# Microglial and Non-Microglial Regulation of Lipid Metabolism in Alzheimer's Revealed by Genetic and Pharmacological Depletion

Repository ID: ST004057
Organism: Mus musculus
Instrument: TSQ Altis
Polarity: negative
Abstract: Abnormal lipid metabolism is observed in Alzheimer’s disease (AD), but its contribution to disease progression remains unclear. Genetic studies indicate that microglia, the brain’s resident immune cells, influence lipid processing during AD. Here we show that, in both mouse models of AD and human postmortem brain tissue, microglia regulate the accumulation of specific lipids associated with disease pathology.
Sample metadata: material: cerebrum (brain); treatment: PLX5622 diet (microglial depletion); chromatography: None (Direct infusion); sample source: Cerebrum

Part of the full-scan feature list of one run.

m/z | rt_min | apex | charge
566.3 | 0.58 | 3.5e4 | -
913.5 | 0.58 | 3.4e4 | -
691.0 | 0.58 | 3.1e4 | -
998.5 | 0.58 | 2.8e4 | -
854.4 | 0.58 | 2.6e4 | -
605.0 | 0.58 | 2.5e4 | -
929.2 | 0.58 | 2.1e4 | -
963.7 | 0.58 | 2.0e4 | -
759.9 | 0.58 | 1.9e4 | -
856.3 | 0.58 | 1.7e4 | -
987.5 | 0.60 | 3.3e4 | -
914.5 | 0.60 | 3.3e4 | -
965.4 | 0.60 | 3.2e4 | -
969.4 | 0.60 | 2.7e4 | -
629.5 | 0.60 | 2.2e4 | -
712.1 | 0.60 | 2.2e4 | -
939.5 | 0.60 | 2.1e4 | -
711.2 | 0.60 | 2.0e4 | -
901.0 | 0.60 | 1.9e4 | -
811.0 | 0.62 | 4.6e4 | -
905.7 | 0.62 | 3.9e4 | -
944.3 | 0.62 | 3.4e4 | 1
994.8 | 0.62 | 3.3e4 | -
973.8 | 0.62 | 2.5e4 | -
901.6 | 0.62 | 2.5e4 | -
949.5 | 0.62 | 2.4e4 | -
558.7 | 0.62 | 2.2e4 | -
649.2 | 0.62 | 1.7e4 | -
660.1 | 0.62 | 1.4e4 | -
514.2 | 0.64 | 4.5e4 | -
518.3 | 0.64 | 4.2e4 | -
680.7 | 0.64 | 3.6e4 | -
771.6 | 0.64 | 3.5e4 | -
959.5 | 0.64 | 3.2e4 | -
852.6 | 0.64 | 3.2e4 | -
953.3 | 0.64 | 3.1e4 | -
676.8 | 0.64 | 2.6e4 | -
512.4 | 0.64 | 2.2e4 | -
946.9 | 0.64 | 1.7e4 | -
758.4 | 0.65 | 4.3e4 | -
915.6 | 0.65 | 3.2e4 | -
769.7 | 0.65 | 3.2e4 | -
982.8 | 0.65 | 3.1e4 | -
869.6 | 0.65 | 3.1e4 | -
856.7 | 0.65 | 3.0e4 | 1
803.6 | 0.65 | 3.0e4 | -
933.6 | 0.65 | 2.7e4 | -
689.3 | 0.65 | 2.7e4 | -
829.1 | 0.65 | 2.6e4 | -
968.5 | 0.65 | 2.4e4 | -
665.1 | 0.65 | 2.1e4 | -
654.7 | 0.65 | 1.9e4 | -
521.6 | 0.65 | 1.2e4 | -
588.4 | 0.67 | 4.1e4 | -
850.8 | 0.67 | 3.4e4 | -
589.4 | 0.67 | 3.1e4 | -
651.4 | 0.67 | 3.0e4 | -
552.5 | 0.67 | 3.0e4 | -
909.1 | 0.67 | 2.8e4 | -
784.7 | 0.67 | 2.8e4 | -
955.9 | 0.67 | 2.4e4 | -
653.3 | 0.67 | 2.4e4 | -
936.8 | 0.67 | 2.4e4 | -
990.3 | 0.67 | 2.3e4 | -
534.4 | 0.67 | 2.3e4 | -
877.9 | 0.67 | 2.2e4 | -
960.8 | 0.67 | 1.6e4 | -
713.9 | 0.67 | 1.5e4 | -
532.9 | 0.67 | 1.3e4 | -
717.6 | 0.69 | 4.2e4 | -
597.3 | 0.69 | 3.9e4 | -
939.0 | 0.69 | 3.6e4 | -
644.7 | 0.69 | 3.3e4 | -
859.0 | 0.69 | 3.1e4 | -
972.6 | 0.69 | 3.1e4 | -
803.1 | 0.69 | 3.1e4 | -
611.4 | 0.69 | 3.1e4 | -
583.3 | 0.69 | 3.0e4 | -
929.5 | 0.69 | 3.0e4 | -
853.5 | 0.69 | 2.9e4 | 1
570.5 | 0.69 | 2.7e4 | -
614.0 | 0.69 | 1.2e4 | -
993.4 | 0.70 | 3.9e4 | -
976.4 | 0.70 | 3.6e4 | -
805.0 | 0.70 | 3.5e4 | -
820.2 | 0.70 | 3.3e4 | -
592.0 | 0.70 | 2.4e4 | -
972.3 | 0.70 | 2.3e4 | -
626.7 | 0.70 | 1.6e4 | -
861.2 | 0.72 | 3.9e4 | -
973.4 | 0.72 | 3.9e4 | -
893.9 | 0.72 | 3.5e4 | -
941.9 | 0.72 | 3.1e4 | -
638.4 | 0.72 | 2.7e4 | -
855.8 | 0.72 | 2.7e4 | -
991.2 | 0.72 | 2.6e4 | -
895.8 | 0.72 | 2.5e4 | -
950.5 | 0.74 | 3.5e4 | -
967.5 | 0.74 | 3.2e4 | -
916.4 | 0.74 | 3.0e4 | 1
